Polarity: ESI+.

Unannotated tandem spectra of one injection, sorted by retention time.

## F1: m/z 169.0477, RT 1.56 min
# +++ (> 30 %)
169.0493, 141.0529
# ++ (10–30 %)
109.0245, 165.0102
# + (≤ 10 %)
157.9968, 84.9554, 151.0761, 118.9955, 123.1130, 148.0133

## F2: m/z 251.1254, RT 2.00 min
# +++ (> 30 %)
251.1268
# ++ (10–30 %)
195.1336, 129.0996
# + (≤ 10 %)
203.9389, 215.1423, 202.9657, 192.0804, 120.0658, 226.9218

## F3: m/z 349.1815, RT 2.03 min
# +++ (> 30 %)
349.1846, 185.0802
# ++ (10–30 %)
153.0560, 210.9409, 303.0857, 186.0851
# + (≤ 10 %)
155.9114, 302.1169, 125.0557, 257.0460

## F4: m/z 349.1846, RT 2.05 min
# +++ (> 30 %)
349.1856, 185.0809
# + (≤ 10 %)
153.0528, 154.0618, 156.0510, 198.0847, 206.9727, 275.1225, 249.1009, 338.9956

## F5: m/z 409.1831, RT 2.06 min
# +++ (> 30 %)
409.1819
# ++ (10–30 %)
315.0405, 185.0820, 271.0325, 219.0201, 127.0333, 290.9685
# + (≤ 10 %)
192.9999, 211.0556, 322.0923

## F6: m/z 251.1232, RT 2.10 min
# +++ (> 30 %)
251.1264
# ++ (10–30 %)
151.0258, 215.7468
# + (≤ 10 %)
187.9337, 117.0621, 187.0747, 244.0386

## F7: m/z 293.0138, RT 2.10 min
# +++ (> 30 %)
293.0158
# + (≤ 10 %)
249.9990, 288.8521, 174.0531, 143.0042, 155.9794, 137.0593, 248.1227, 268.9350, 156.9781

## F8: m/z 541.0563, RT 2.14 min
# +++ (> 30 %)
271.0334, 156.0106
# ++ (10–30 %)
272.0325, 445.0213, 310.9984
# + (≤ 10 %)
329.0861, 471.0539, 482.8944, 539.1782, 479.1166

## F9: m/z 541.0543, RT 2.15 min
# +++ (> 30 %)
271.0306, 156.0096
# ++ (10–30 %)
157.0146, 155.9813, 253.1436, 273.0406, 479.0201, 272.0285
# + (≤ 10 %)
270.9650, 269.1356

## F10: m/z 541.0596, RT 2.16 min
# +++ (> 30 %)
271.0313
# ++ (10–30 %)
156.0105, 272.0351
# + (≤ 10 %)
273.0294, 269.1412, 425.0383, 108.0536, 269.1125, 453.0698, 467.8777

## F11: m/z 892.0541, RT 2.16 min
# +++ (> 30 %)
622.0271, 271.0321
# ++ (10–30 %)
623.0338, 272.0329, 273.0363
# + (≤ 10 %)
157.0153, 156.0062, 293.0249, 540.0040, 558.0237

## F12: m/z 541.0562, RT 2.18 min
# +++ (> 30 %)
271.0308
# ++ (10–30 %)
156.0120, 272.0328
# + (≤ 10 %)
269.1356, 273.0262, 319.0883, 268.1289, 407.0638, 539.2193, 386.1652

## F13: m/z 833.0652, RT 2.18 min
# +++ (> 30 %)
293.0146
# ++ (10–30 %)
294.0151, 295.0133
# + (≤ 10 %)
563.0398, 564.0124, 311.0254, 209.0798, 253.9927, 586.1532, 314.9947

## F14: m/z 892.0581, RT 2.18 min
# +++ (> 30 %)
622.0273
# ++ (10–30 %)
623.0331, 156.0108, 271.0304
# + (≤ 10 %)
273.0186, 540.0171, 330.9604, 415.9767, 327.0627, 678.8669

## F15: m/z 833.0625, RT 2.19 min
# +++ (> 30 %)
293.0151
# ++ (10–30 %)
563.0442, 294.0188, 295.0124
# + (≤ 10 %)
311.0243, 564.0324, 349.9371, 668.9893, 419.9009, 649.5495

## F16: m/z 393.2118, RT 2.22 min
# +++ (> 30 %)
393.2083
# ++ (10–30 %)
289.0490, 361.1030
# + (≤ 10 %)
296.0191, 147.9881, 291.0886, 351.0096, 115.0058, 276.0225, 326.9898

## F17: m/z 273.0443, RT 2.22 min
# +++ (> 30 %)
156.0116, 157.0140
# ++ (10–30 %)
108.0425, 158.0110, 271.0325
# + (≤ 10 %)
109.0457, 116.0272, 78.0303, 263.0530, 204.0109

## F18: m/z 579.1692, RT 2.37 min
# +++ (> 30 %)
579.1662
# ++ (10–30 %)
233.0504
# + (≤ 10 %)
401.1568, 355.0099, 215.0178, 351.1766, 265.1448, 268.9263, 305.1387, 363.1039

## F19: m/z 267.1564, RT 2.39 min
# +++ (> 30 %)
267.1545
# + (≤ 10 %)
234.0830, 134.0547, 117.0566, 231.0987, 249.1473, 224.8954, 228.1040, 177.9873, 185.1109

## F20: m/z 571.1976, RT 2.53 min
# +++ (> 30 %)
181.0493
# ++ (10–30 %)
319.1191, 343.0938, 182.0540, 337.1311, 241.0679, 285.1011
# + (≤ 10 %)
243.1027, 325.1685, 325.0872

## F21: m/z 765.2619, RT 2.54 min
# +++ (> 30 %)
765.2582
# + (≤ 10 %)
606.1111, 366.0472, 616.1843, 761.2847, 581.0653, 638.6115, 701.5780, 459.6711, 725.7788

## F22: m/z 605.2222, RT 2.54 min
# +++ (> 30 %)
605.2295
# ++ (10–30 %)
501.8814
# + (≤ 10 %)
527.1283, 528.5165, 396.2319, 455.5430, 279.2156, 404.0721, 263.0834, 270.0082

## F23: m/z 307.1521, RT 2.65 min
# +++ (> 30 %)
307.1536
# ++ (10–30 %)
305.1391, 260.0878, 227.0981, 266.9131, 287.1182
# + (≤ 10 %)
241.0734, 300.1154, 207.1342, 247.0974

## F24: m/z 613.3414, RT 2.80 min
# +++ (> 30 %)
613.3387
# + (≤ 10 %)
385.1239, 431.2259, 519.1273, 273.0282, 369.1828, 151.0431, 182.1089, 291.1183, 342.9932

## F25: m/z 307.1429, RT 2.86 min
# +++ (> 30 %)
305.1350, 289.1369, 159.0716, 159.1139, 258.0500, 269.1368, 290.0667, 135.0027, 259.1520, 233.0822

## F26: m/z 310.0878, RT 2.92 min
# +++ (> 30 %)
308.1543, 85.0342, 310.0866, 116.9858, 237.0943, 308.1195, 169.0726, 198.0575, 167.0680, 263.0753

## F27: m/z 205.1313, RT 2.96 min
# +++ (> 30 %)
205.1323
# ++ (10–30 %)
178.1185
# + (≤ 10 %)
173.0590, 186.9797, 149.0569, 178.1470, 190.0945, 190.0610, 203.0949

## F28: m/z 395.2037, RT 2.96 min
# +++ (> 30 %)
395.2073
# ++ (10–30 %)
393.1914
# + (≤ 10 %)
287.0992, 366.1268, 351.3349, 168.0337, 245.0680, 167.0873, 339.1209, 370.6790

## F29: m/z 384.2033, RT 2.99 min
# +++ (> 30 %)
384.2068
# ++ (10–30 %)
205.1311, 365.1951, 312.9714, 201.0789, 143.1076, 209.0612, 326.2181
# + (≤ 10 %)
326.6580, 218.1051

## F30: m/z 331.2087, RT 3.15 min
# +++ (> 30 %)
331.2117
# ++ (10–30 %)
329.1927, 219.0648
# + (≤ 10 %)
322.0862, 93.0740, 169.0849, 109.0638, 217.0771, 239.0621, 173.0426

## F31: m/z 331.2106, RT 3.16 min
# +++ (> 30 %)
331.2092
# ++ (10–30 %)
329.1942, 173.1205
# + (≤ 10 %)
153.0931, 133.0535, 149.0715, 205.0676, 229.0813, 172.0735, 183.9694

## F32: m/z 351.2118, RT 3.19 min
# +++ (> 30 %)
351.2137
# ++ (10–30 %)
349.1984, 181.0500, 349.1656
# + (≤ 10 %)
216.0374, 342.1123, 187.0483, 314.1054, 223.0089, 185.9471

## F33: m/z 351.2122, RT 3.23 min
# +++ (> 30 %)
351.2104
# ++ (10–30 %)
277.1053, 349.1920, 349.1552, 293.1330
# + (≤ 10 %)
149.0174, 235.0686, 229.0166, 250.1570, 264.1313

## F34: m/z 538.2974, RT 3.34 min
# +++ (> 30 %)
538.2934
# ++ (10–30 %)
276.1548, 239.1337, 149.0506, 523.2679, 535.7895
# + (≤ 10 %)
527.8062, 391.0402, 459.5424, 521.9626

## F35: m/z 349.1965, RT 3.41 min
# +++ (> 30 %)
349.2013
# + (≤ 10 %)
331.9757, 239.0235, 247.1752, 266.1096, 298.0556, 310.0185, 165.0872, 195.0247, 193.1255

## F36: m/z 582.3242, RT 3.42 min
# +++ (> 30 %)
582.3185
# ++ (10–30 %)
579.3118, 579.8459, 579.8015, 159.9361, 249.9923, 233.0727, 312.8314
# + (≤ 10 %)
236.9733, 213.0830

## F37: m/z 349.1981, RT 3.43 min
# +++ (> 30 %)
349.1978
# ++ (10–30 %)
347.1795
# + (≤ 10 %)
276.9721, 116.0662, 134.0366, 337.7639, 338.0019, 220.1644, 232.0986, 250.9903

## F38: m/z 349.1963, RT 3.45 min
# +++ (> 30 %)
349.1952
# ++ (10–30 %)
99.0445, 142.0724, 173.0562
# + (≤ 10 %)
311.0066, 167.0674, 347.1815, 151.1108, 188.9832, 241.1161

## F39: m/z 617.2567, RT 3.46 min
# +++ (> 30 %)
540.0046, 617.2511, 245.9389
# ++ (10–30 %)
393.9724, 331.9563, 475.9920, 477.9817, 267.9417, 290.9276, 455.9827

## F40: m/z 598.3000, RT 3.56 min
# +++ (> 30 %)
184.0735, 598.2912
# ++ (10–30 %)
423.0671, 595.3528, 595.3997
# + (≤ 10 %)
433.6555, 481.7859, 595.3104, 348.1070, 533.8145

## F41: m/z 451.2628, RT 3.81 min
# +++ (> 30 %)
451.2655, 449.2495
# ++ (10–30 %)
449.2189, 369.6590, 335.1825, 369.0425, 449.7538, 189.0931, 338.9894
# + (≤ 10 %)
442.1032

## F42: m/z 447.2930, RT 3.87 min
# +++ (> 30 %)
447.2952
# ++ (10–30 %)
327.1333, 353.1986, 390.9135, 150.0079, 431.2451, 298.1097
# + (≤ 10 %)
217.1609, 141.0883, 171.0014

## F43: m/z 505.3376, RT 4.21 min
# +++ (> 30 %)
505.3348
# + (≤ 10 %)
503.2859, 447.4837, 102.0686, 227.0569, 428.9716, 99.0422, 327.1726, 407.0815, 129.0885

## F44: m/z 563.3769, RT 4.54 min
# +++ (> 30 %)
563.3790
# + (≤ 10 %)
561.3066, 472.0337, 401.2211, 474.1043, 560.3503, 387.1887, 309.0002, 327.9936, 263.0948

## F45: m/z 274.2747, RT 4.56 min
# +++ (> 30 %)
274.2761
# + (≤ 10 %)
256.2717, 175.0296, 158.9974, 138.0579, 101.0584, 229.0161, 109.0592, 193.0036, 213.0738

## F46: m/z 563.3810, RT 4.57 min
# +++ (> 30 %)
563.3759
# ++ (10–30 %)
167.1053
# + (≤ 10 %)
329.1792, 373.1875, 544.2783, 402.0742, 99.0517, 174.9913, 520.0737, 387.2051

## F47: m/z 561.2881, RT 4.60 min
# +++ (> 30 %)
415.2322, 245.1381, 252.0990, 359.1923, 397.2190, 100.0426, 541.3062, 164.0805, 467.1461, 459.0267

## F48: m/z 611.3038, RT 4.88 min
# +++ (> 30 %)
611.3091
# ++ (10–30 %)
609.3766
# + (≤ 10 %)
340.8928, 195.0974, 473.0110, 437.2135, 609.1873, 341.0242, 248.9594, 250.9585

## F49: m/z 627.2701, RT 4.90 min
# +++ (> 30 %)
624.0314, 627.2697
# ++ (10–30 %)
245.0668, 249.0610, 623.0308, 453.1777, 291.9292, 180.8798, 439.1575, 528.7327

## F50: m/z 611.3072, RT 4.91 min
# +++ (> 30 %)
611.3035, 423.1952
# ++ (10–30 %)
437.2187, 206.1371, 349.9305, 176.1027
# + (≤ 10 %)
421.2331, 511.0751, 239.0729, 263.0784

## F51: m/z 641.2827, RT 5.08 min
# +++ (> 30 %)
641.2855, 245.0709, 227.1290, 453.1848
# ++ (10–30 %)
263.0794, 228.1319, 471.1982, 472.1790, 311.1499
# + (≤ 10 %)
95.0823

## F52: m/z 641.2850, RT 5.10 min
# +++ (> 30 %)
641.2852, 245.0710
# ++ (10–30 %)
263.0808, 227.1308, 415.1909, 471.1786, 519.7570, 453.1901, 294.1347, 497.1745

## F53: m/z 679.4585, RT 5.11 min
# +++ (> 30 %)
679.4643
# + (≤ 10 %)
622.0256, 604.4252, 438.2101, 613.1468, 328.1578, 613.0143, 655.5778, 641.2778, 627.0339

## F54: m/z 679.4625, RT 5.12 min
# +++ (> 30 %)
679.4573
# + (≤ 10 %)
478.2521, 676.4115, 555.4958, 511.1210, 171.0999, 437.1409, 165.0903, 438.2132, 559.5103

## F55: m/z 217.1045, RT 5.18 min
# +++ (> 30 %)
217.1047
# ++ (10–30 %)
95.0864, 194.1007, 210.9893, 181.1088, 209.0145
# + (≤ 10 %)
210.8432, 169.0120, 204.0917, 199.0962

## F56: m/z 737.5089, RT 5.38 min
# +++ (> 30 %)
737.5039
# + (≤ 10 %)
665.1640, 709.1713, 694.1147, 393.2661, 722.6996, 674.1809, 729.1062, 143.1058, 327.0622

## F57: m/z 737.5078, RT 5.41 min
# +++ (> 30 %)
737.5035
# + (≤ 10 %)
353.9930, 663.2450, 458.2462, 119.0886, 310.0635, 688.9476, 696.1438, 735.5706, 581.2938

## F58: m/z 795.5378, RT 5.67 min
# +++ (> 30 %)
795.5449
# + (≤ 10 %)
749.3437, 587.9720, 245.0927, 631.4360, 371.1558, 504.2792, 523.6606, 793.4791, 441.1932

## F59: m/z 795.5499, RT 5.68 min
# +++ (> 30 %)
795.5483
# + (≤ 10 %)
517.1695, 373.9619, 784.6539, 705.9975, 750.3472, 786.3369, 387.2115, 462.1682, 177.1085

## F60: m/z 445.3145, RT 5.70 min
# +++ (> 30 %)
445.3157
# ++ (10–30 %)
401.1667, 419.1726, 437.1886, 443.2135
# + (≤ 10 %)
442.1943, 420.1716, 277.0032, 412.9225, 398.3020

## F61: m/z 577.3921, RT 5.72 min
# +++ (> 30 %)
577.3967
# ++ (10–30 %)
575.2833
# + (≤ 10 %)
387.2092, 437.2777, 504.0517, 575.3737, 531.1345, 534.6711, 547.1685, 163.1385

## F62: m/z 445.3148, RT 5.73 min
# +++ (> 30 %)
445.3126, 419.1747
# ++ (10–30 %)
437.1883, 402.1773, 442.1911
# + (≤ 10 %)
383.1504, 401.1685, 420.1816, 443.2024, 399.3163

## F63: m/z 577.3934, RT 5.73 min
# +++ (> 30 %)
577.3945
# ++ (10–30 %)
575.2889
# + (≤ 10 %)
388.7025, 252.8374, 518.1238, 523.1880, 575.3937, 340.1494, 295.0239, 401.0836

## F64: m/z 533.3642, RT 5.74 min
# +++ (> 30 %)
533.3647
# ++ (10–30 %)
531.2704
# + (≤ 10 %)
428.1823, 464.7367, 442.1842, 453.1019, 267.1615, 513.3168, 388.1829, 461.4177

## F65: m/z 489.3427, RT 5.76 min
# +++ (> 30 %)
489.3430, 419.1792, 442.1994, 401.1706, 437.1880
# ++ (10–30 %)
420.1818, 407.3401, 487.2256, 277.0027, 443.1927

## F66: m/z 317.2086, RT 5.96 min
# +++ (> 30 %)
317.2101
# ++ (10–30 %)
299.0988, 295.1569
# + (≤ 10 %)
195.1099, 260.1321, 263.1194, 97.0584, 218.1187, 237.1609, 259.2149

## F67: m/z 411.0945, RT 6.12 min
# +++ (> 30 %)
411.0941
# ++ (10–30 %)
207.0105
# + (≤ 10 %)
206.0906, 339.2141, 128.0830, 141.1662, 398.0031, 121.0657, 133.1004, 267.1718

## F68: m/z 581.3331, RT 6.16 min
# +++ (> 30 %)
581.3275
# ++ (10–30 %)
371.2431, 579.3322, 312.9193, 477.1787, 413.2587, 579.3798, 555.5635, 579.3018, 533.0403

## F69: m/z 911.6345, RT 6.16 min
# +++ (> 30 %)
911.6290
# + (≤ 10 %)
366.1036, 416.6630, 338.9986, 650.8284, 408.8275, 680.3033, 402.8992, 173.1366, 304.0704

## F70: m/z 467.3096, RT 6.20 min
# +++ (> 30 %)
467.3087
# ++ (10–30 %)
464.8038, 215.1386, 465.3088, 159.1215
# + (≤ 10 %)
166.1241, 319.1817, 331.1832, 373.6935, 87.0436

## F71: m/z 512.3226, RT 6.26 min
# +++ (> 30 %)
512.3228
# ++ (10–30 %)
221.1430, 510.3090
# + (≤ 10 %)
359.2523, 133.0796, 169.1636, 355.2813, 178.1149, 338.1754, 359.1946

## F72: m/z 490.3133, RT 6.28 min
# +++ (> 30 %)
490.3103
# ++ (10–30 %)
487.8035, 487.2984
# + (≤ 10 %)
413.3366, 456.3073, 144.0481, 460.2222, 166.0944, 347.6721, 351.6977

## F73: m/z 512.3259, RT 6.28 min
# +++ (> 30 %)
512.3253
# ++ (10–30 %)
509.2551
# + (≤ 10 %)
510.3317, 403.2828, 125.1296, 189.1034, 280.1097, 79.0542, 367.1447, 299.1202

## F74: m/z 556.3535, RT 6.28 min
# +++ (> 30 %)
556.3486
# ++ (10–30 %)
133.0805, 554.3632, 283.1833, 553.8436, 319.2275, 553.3546
# + (≤ 10 %)
188.0838, 254.0970, 429.2900

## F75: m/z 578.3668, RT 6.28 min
# +++ (> 30 %)
578.3588
# ++ (10–30 %)
575.8846, 499.7768, 210.1107, 440.3504, 395.2015, 144.0773, 189.1031, 236.0364, 576.3187

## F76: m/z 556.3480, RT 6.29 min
# +++ (> 30 %)
556.3512
# ++ (10–30 %)
553.3422
# + (≤ 10 %)
554.3416, 553.2691, 553.8505, 545.3603, 89.0586, 141.1637, 283.1543, 479.3942

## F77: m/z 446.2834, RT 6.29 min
# +++ (> 30 %)
446.2894
# ++ (10–30 %)
344.6854, 382.8160, 117.0910, 137.1287
# + (≤ 10 %)
155.0963, 376.1721, 257.0694, 342.2200, 369.3031

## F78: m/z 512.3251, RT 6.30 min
# +++ (> 30 %)
512.3259
# ++ (10–30 %)
509.3368
# + (≤ 10 %)
133.0855, 495.3235, 221.1397, 87.0439, 509.3950, 141.1591, 327.2489, 188.1004

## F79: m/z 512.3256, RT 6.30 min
# +++ (> 30 %)
512.3239
# + (≤ 10 %)
89.0586, 133.0884, 509.3109, 177.1118, 509.8182, 510.3207, 155.0985, 501.3258, 510.2827

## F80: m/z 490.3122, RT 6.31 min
# +++ (> 30 %)
490.3088
# ++ (10–30 %)
89.0573, 177.1098
# + (≤ 10 %)
413.3194, 155.0962, 219.1105, 102.0676, 191.1006, 305.1190, 267.1039

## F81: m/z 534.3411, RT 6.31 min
# +++ (> 30 %)
534.3347
# + (≤ 10 %)
89.0582, 532.3754, 531.8330, 124.0791, 274.9972, 510.2926, 276.1509, 320.1826, 531.3893

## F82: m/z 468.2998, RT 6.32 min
# +++ (> 30 %)
468.2981
# ++ (10–30 %)
466.3060
# + (≤ 10 %)
465.2906, 89.0574, 188.0974, 133.0837, 177.1146, 457.3198, 391.3464, 225.1579

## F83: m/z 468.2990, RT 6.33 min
# +++ (> 30 %)
468.2982
# + (≤ 10 %)
465.2913, 466.3175, 199.1260, 177.1106, 133.0885, 89.0602, 393.1937, 465.7911, 188.1030

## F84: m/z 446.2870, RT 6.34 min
# +++ (> 30 %)
446.2868
# + (≤ 10 %)
133.0845, 177.1137, 443.7841, 177.0964, 443.2780, 155.0982, 369.2788, 428.3610, 89.0627

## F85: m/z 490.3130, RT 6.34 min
# +++ (> 30 %)
490.3147
# + (≤ 10 %)
487.2922, 89.0607, 414.3369, 124.0823, 487.8081, 433.7184, 395.2277, 402.1691, 413.3022

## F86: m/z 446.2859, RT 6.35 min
# +++ (> 30 %)
446.2871
# + (≤ 10 %)
133.0843, 443.2715, 155.0901, 251.0751, 427.3525, 212.1320, 444.2864, 443.3427, 369.3035

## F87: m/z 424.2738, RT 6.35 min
# +++ (> 30 %)
424.2720
# + (≤ 10 %)
89.0576, 177.1133, 80.0543, 221.1412, 421.7625, 329.1933, 239.1456, 387.2994, 133.0872

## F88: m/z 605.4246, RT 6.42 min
# +++ (> 30 %)
605.4239
# + (≤ 10 %)
602.4705

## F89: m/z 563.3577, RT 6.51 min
# +++ (> 30 %)
561.3972
# ++ (10–30 %)
563.3639
# + (≤ 10 %)
546.3906, 131.0935, 225.0730, 538.3127, 519.3205, 141.1630, 176.0109, 394.3141

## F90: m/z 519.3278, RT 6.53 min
# +++ (> 30 %)
517.3728, 519.3343
# + (≤ 10 %)
374.1740, 165.1065, 85.0986, 494.0554, 293.2198, 465.0728, 133.0794, 517.8113

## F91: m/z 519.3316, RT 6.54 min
# +++ (> 30 %)
517.3699, 519.3297
# + (≤ 10 %)
341.1977, 302.2076, 251.1016, 484.0269, 457.1980, 225.1093, 475.2747, 162.0148

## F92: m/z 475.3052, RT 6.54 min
# +++ (> 30 %)
475.3083, 473.3427
# ++ (10–30 %)
165.0400, 241.1379
# + (≤ 10 %)
310.1624, 147.1229, 117.0921, 207.1785, 453.1511, 85.0997

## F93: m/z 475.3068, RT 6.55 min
# +++ (> 30 %)
473.3467, 475.3048
# ++ (10–30 %)
473.4015, 133.0849, 304.6827, 307.1705, 309.1861, 99.1165, 141.1652
# + (≤ 10 %)
470.1917

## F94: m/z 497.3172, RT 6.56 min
# +++ (> 30 %)
497.3177
# ++ (10–30 %)
495.3429, 479.1498, 494.3164, 259.2513, 89.0588, 327.1953, 213.1594
# + (≤ 10 %)
458.2113, 80.9442

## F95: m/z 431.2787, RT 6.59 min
# +++ (> 30 %)
431.2794, 429.3188
# ++ (10–30 %)
429.2726, 429.6823, 422.8016
# + (≤ 10 %)
200.1380, 370.6693, 367.2759, 145.1022, 185.1321

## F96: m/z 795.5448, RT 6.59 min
# +++ (> 30 %)
795.5468
# + (≤ 10 %)
791.5327, 398.1562, 760.1183, 793.5568, 706.6942, 791.5900, 793.4847, 204.1571, 744.6080

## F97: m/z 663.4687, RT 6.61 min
# +++ (> 30 %)
663.4724
# ++ (10–30 %)
526.3148, 429.1815
# + (≤ 10 %)
598.3953, 661.4902, 235.0870, 85.0625, 319.1822, 170.1121, 427.3008

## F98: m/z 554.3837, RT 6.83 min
# +++ (> 30 %)
552.8264, 210.9185, 159.1183, 87.0430, 252.8567, 531.0173, 382.6958, 453.3979, 146.1026, 269.0425

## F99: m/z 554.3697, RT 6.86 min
# +++ (> 30 %)
554.3699
# + (≤ 10 %)
552.8289, 157.1020, 521.2374, 108.0826, 284.9931, 137.1005, 397.1436, 149.0862, 273.1806

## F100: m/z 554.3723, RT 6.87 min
# +++ (> 30 %)
554.3674
# ++ (10–30 %)
186.1230, 520.3161, 551.1435
# + (≤ 10 %)
287.1778, 159.1261, 263.2342, 430.3263, 196.9678, 215.1524

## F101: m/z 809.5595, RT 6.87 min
# +++ (> 30 %)
809.5549
# + (≤ 10 %)
163.0751, 290.1997, 807.5092, 767.3890, 639.3040, 620.4688, 806.5367, 201.1440, 588.2309

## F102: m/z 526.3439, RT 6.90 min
# +++ (> 30 %)
526.3387
# + (≤ 10 %)
255.1253, 85.0987, 326.0448, 437.2563, 97.0620, 233.0686, 133.0860, 515.8536, 89.0616

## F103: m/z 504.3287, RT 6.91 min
# +++ (> 30 %)
504.3250
# ++ (10–30 %)
501.3706, 493.3368, 501.3250
# + (≤ 10 %)
502.3317, 309.2033, 502.3847, 133.0880, 210.1151, 177.1076

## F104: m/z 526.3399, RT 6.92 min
# +++ (> 30 %)
526.3402
# ++ (10–30 %)
89.0589
# + (≤ 10 %)
297.2476, 293.1862, 318.9846, 99.1115, 185.0792, 386.2769, 387.2213, 163.1457

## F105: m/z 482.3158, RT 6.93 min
# +++ (> 30 %)
482.3177
# ++ (10–30 %)
89.0555, 221.1381, 480.3082
# + (≤ 10 %)
479.3172, 479.8243, 133.0623, 134.0889, 135.0858, 99.0394

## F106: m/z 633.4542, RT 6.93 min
# +++ (> 30 %)
633.4545
# + (≤ 10 %)
188.1518, 141.1604, 449.7951, 184.0768, 189.0730, 589.3011, 631.4419, 435.2129, 603.8588

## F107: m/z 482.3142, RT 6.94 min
# +++ (> 30 %)
482.3141
# + (≤ 10 %)
373.2127, 395.2267, 264.1879, 362.2302, 210.1192, 103.0778, 113.1371, 349.1789, 480.3049

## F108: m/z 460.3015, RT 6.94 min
# +++ (> 30 %)
460.2982
# ++ (10–30 %)
153.0869, 133.0844
# + (≤ 10 %)
173.1364, 89.0616, 148.1234, 177.1097, 416.3574, 434.7756, 99.1164

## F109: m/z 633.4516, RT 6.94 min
# +++ (> 30 %)
633.4550
# + (≤ 10 %)
631.4081, 491.3148, 177.1095, 599.0063, 631.4550, 201.0364, 496.5839, 325.2090, 440.2401

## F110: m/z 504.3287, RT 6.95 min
# +++ (> 30 %)
504.3292
# ++ (10–30 %)
501.3539, 502.3389
# + (≤ 10 %)
493.8386, 467.2613, 232.1287, 374.2162, 467.2885, 345.2022, 397.7032

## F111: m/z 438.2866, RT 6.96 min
# +++ (> 30 %)
438.2888
# ++ (10–30 %)
414.2742
# + (≤ 10 %)
177.1136, 133.0909, 85.0821, 155.0998, 182.1156, 105.0675, 198.1233, 340.2124

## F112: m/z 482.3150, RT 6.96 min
# +++ (> 30 %)
482.3168
# ++ (10–30 %)
251.0795
# + (≤ 10 %)
89.0563, 188.1029, 479.3444, 210.1111, 97.1012, 283.1663, 447.3321, 133.0851

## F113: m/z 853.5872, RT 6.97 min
# +++ (> 30 %)
853.5901
# + (≤ 10 %)
134.0804, 466.3473, 851.0938, 167.1046, 692.5710, 535.6275, 636.8494, 830.0450, 561.3214

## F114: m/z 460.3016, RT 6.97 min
# +++ (> 30 %)
460.3018
# ++ (10–30 %)
443.3344, 89.0546, 153.0915, 377.2218, 144.0768
# + (≤ 10 %)
457.3631, 237.1247, 237.1644, 133.0873

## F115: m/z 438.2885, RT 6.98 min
# +++ (> 30 %)
438.2850
# ++ (10–30 %)
201.1655
# + (≤ 10 %)
133.0902, 252.9421, 365.3280, 261.2036, 148.0818, 190.1123, 429.2886, 233.1904

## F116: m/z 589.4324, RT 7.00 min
# +++ (> 30 %)
589.4296
# ++ (10–30 %)
411.3641
# + (≤ 10 %)
423.7538, 415.7083, 561.3386, 587.3464, 528.9562, 213.1596, 353.2614, 487.3385

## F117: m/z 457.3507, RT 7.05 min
# +++ (> 30 %)
457.3513
# ++ (10–30 %)
455.3552
# + (≤ 10 %)
162.9925, 175.1134, 248.9828, 187.1563, 205.1623, 371.2556, 439.3351, 419.3314

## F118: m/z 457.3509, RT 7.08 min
# +++ (> 30 %)
457.3503
# ++ (10–30 %)
455.3480
# + (≤ 10 %)
439.3521, 191.1841, 421.3480, 437.3414, 147.1180, 269.1311, 120.0882, 342.2766
